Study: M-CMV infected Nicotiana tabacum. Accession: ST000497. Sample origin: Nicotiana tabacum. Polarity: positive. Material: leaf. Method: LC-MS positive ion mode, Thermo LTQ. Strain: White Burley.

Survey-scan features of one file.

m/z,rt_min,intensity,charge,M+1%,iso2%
579.0,3.59,2.5e4,-,-,-
512.2,3.59,1.7e4,-,-,-
293.3,3.59,1.7e4,-,-,-
294.0,3.59,1.5e4,-,-,-
680.0,3.59,1.4e4,-,-,-
505.0,3.59,1.4e4,-,-,-
845.4,3.59,1.3e4,-,-,-
407.1,3.59,1.1e4,-,-,-
425.4,3.59,1.0e4,-,-,-
691.2,3.59,1.0e4,1,37,-
447.1,3.59,5.4e4,-,-,-
234.9,3.59,5.1e4,-,-,-
448.1,3.59,3.9e4,-,-,-
220.1,3.59,3.3e4,-,-,-
613.1,3.59,2.7e4,-,-,-
437.1,3.59,2.3e4,-,-,-
406.2,3.59,2.2e4,-,-,-
240.2,3.59,2.1e4,-,-,-
581.4,3.59,2.0e4,-,-,-
341.4,3.59,1.7e4,-,-,-
456.5,3.59,1.7e4,-,-,-
435.6,3.59,1.2e4,-,-,-
334.2,3.59,1.2e4,-,-,-
742.0,3.59,1.2e4,-,-,-
571.6,3.59,1.1e4,-,-,-
449.0,3.60,6.0e4,-,-,-
594.1,3.60,4.8e4,-,-,-
595.1,3.60,4.8e4,1,28,27
413.4,3.60,3.7e4,-,-,-
416.3,3.60,3.1e4,-,-,-
379.4,3.60,2.9e4,-,-,-
314.4,3.60,2.6e4,-,-,-
332.3,3.60,2.5e4,-,-,-
338.3,3.60,2.4e4,-,-,-
592.9,3.60,2.3e4,-,-,-
421.4,3.60,2.2e4,-,-,-
354.2,3.60,2.1e4,-,-,-
361.9,3.60,2.1e4,-,-,-
336.2,3.60,1.8e4,-,-,-
368.3,3.60,1.6e4,-,-,-
427.4,3.60,1.4e4,-,-,-
356.4,3.60,1.3e4,-,-,-
307.2,3.60,1.3e4,-,-,-
441.7,3.60,1.3e4,-,-,-
736.6,3.60,1.2e4,-,-,-
711.4,3.60,1.2e4,-,-,-
515.4,3.60,1.1e4,-,-,-
597.7,3.60,1.1e4,-,-,-
419.2,3.60,1.1e4,-,-,-
268.2,3.60,1.1e4,-,-,-
554.3,3.60,1.0e4,-,-,-
219.1,3.60,5.7e4,-,-,-
415.3,3.60,5.2e4,-,-,-
517.4,3.60,4.6e4,-,-,-
165.3,3.60,4.2e4,-,-,-
337.3,3.60,4.1e4,-,-,-
414.4,3.60,3.8e4,-,-,-
228.0,3.60,2.2e4,-,-,-
311.2,3.60,2.2e4,-,-,-
314.6,3.60,2.1e4,-,-,-
472.3,3.60,2.0e4,-,-,-
227.2,3.60,1.9e4,-,-,-
511.6,3.60,1.7e4,-,-,-
885.4,3.60,1.6e4,-,-,-
359.5,3.60,1.6e4,-,-,-
666.3,3.60,1.5e4,-,-,-
504.1,3.60,1.5e4,-,-,-
592.0,3.60,1.4e4,-,-,-
538.5,3.60,1.4e4,-,-,-
277.2,3.60,1.4e4,-,-,-
758.5,3.60,1.3e4,-,-,-
629.3,3.60,1.3e4,-,-,-
289.1,3.60,1.2e4,-,-,-
510.4,3.60,1.1e4,-,-,-
681.5,3.60,1.1e4,1,52,-
694.9,3.60,1.0e4,-,-,-
450.0,3.61,4.0e4,1,28,29
417.2,3.61,3.9e4,-,-,-
611.1,3.61,3.8e4,-,-,-
616.3,3.61,3.7e4,1,51,-
331.3,3.61,3.5e4,-,-,-
612.1,3.61,3.2e4,-,-,-
516.3,3.61,2.1e4,-,-,-
453.2,3.61,1.8e4,-,-,-
348.4,3.61,1.7e4,-,-,-
432.2,3.61,1.6e4,1,36,-
614.6,3.61,1.4e4,-,-,-
684.7,3.61,1.4e4,-,-,-
319.3,3.61,1.4e4,-,-,-
689.5,3.61,1.3e4,-,-,-
420.3,3.61,1.3e4,-,-,-
469.3,3.61,1.1e4,-,-,-
759.7,3.61,1.1e4,-,-,-
313.1,3.61,1.1e4,-,-,-
434.2,3.61,1.0e4,-,-,-
445.3,3.62,3.7e4,-,-,-
610.1,3.62,3.7e4,-,-,-
482.3,3.62,3.5e4,-,-,-
330.2,3.62,2.7e4,-,-,-
329.4,3.62,2.6e4,-,-,-
